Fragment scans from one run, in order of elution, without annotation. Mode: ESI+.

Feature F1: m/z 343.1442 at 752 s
mass/charge = 105.0331 149.0641 163.0739 164.0609 164.0797 165.0823 227.0381
relative abundance = 41 3 100 4 15 8 3

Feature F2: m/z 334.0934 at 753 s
mass/charge = 105.0438 149.0592 150.0639 151.0952 268.8878 334.0949
relative abundance = 7 100 14 4 5 4

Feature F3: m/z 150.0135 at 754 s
mass/charge = 84.9546 105.0330 106.0336 117.0384 131.9977 132.1000 138.0584
relative abundance = 5 100 19 8 6 9 7

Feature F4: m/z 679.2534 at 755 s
mass/charge = 105.0352 337.1039 338.1098 365.1359 366.1411 367.1428 398.4261 481.1454 554.7356 632.8161
relative abundance = 3 36 9 100 27 5 4 4 4 4

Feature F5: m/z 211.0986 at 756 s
mass/charge = 81.0675 84.9403 105.0356 106.0364 142.9853 149.0596 150.0733 164.2067 175.0786 209.1352
relative abundance = 9 6 33 19 9 100 6 9 6 9

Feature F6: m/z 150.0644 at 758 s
mass/charge = 80.9468 88.0136 105.0329 105.9635 106.0386 108.9616 122.0208 131.9270 132.0037 150.0623
relative abundance = 8 8 100 8 12 8 7 6 6 52

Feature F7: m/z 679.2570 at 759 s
mass/charge = 337.0518 337.1040 338.1082 364.1450 365.0533 365.1373 366.1435 367.1357 537.2857 605.3113
relative abundance = 4 61 6 4 4 100 20 4 4 5

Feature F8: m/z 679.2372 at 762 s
mass/charge = 99.0435 337.1054 338.1052 365.1371 366.1392 431.8058 475.7523 515.3978
relative abundance = 3 34 5 100 28 4 3 3

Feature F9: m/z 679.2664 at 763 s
mass/charge = 337.1042 338.1151 365.1352 366.1356 367.1466
relative abundance = 39 6 100 21 4

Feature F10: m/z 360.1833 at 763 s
mass/charge = 105.0328 155.1013 163.0748 164.0811 198.8801 270.0608 287.0401 314.8711 332.8802 349.8214
relative abundance = 19 5 100 13 7 6 5 11 14 6

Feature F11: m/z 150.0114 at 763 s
mass/charge = 105.0335 126.9697 128.0168 132.0011 140.9484 150.0119
relative abundance = 100 15 8 8 7 8

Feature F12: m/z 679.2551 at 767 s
mass/charge = 149.0605 331.9118 337.1059 338.1082 365.1372 366.1406 368.1447 454.7766 533.7862 564.8771
relative abundance = 7 4 55 13 100 32 4 4 4 5

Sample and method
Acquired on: maXis
Run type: blank
Project: Danone fermentation study
MassIVE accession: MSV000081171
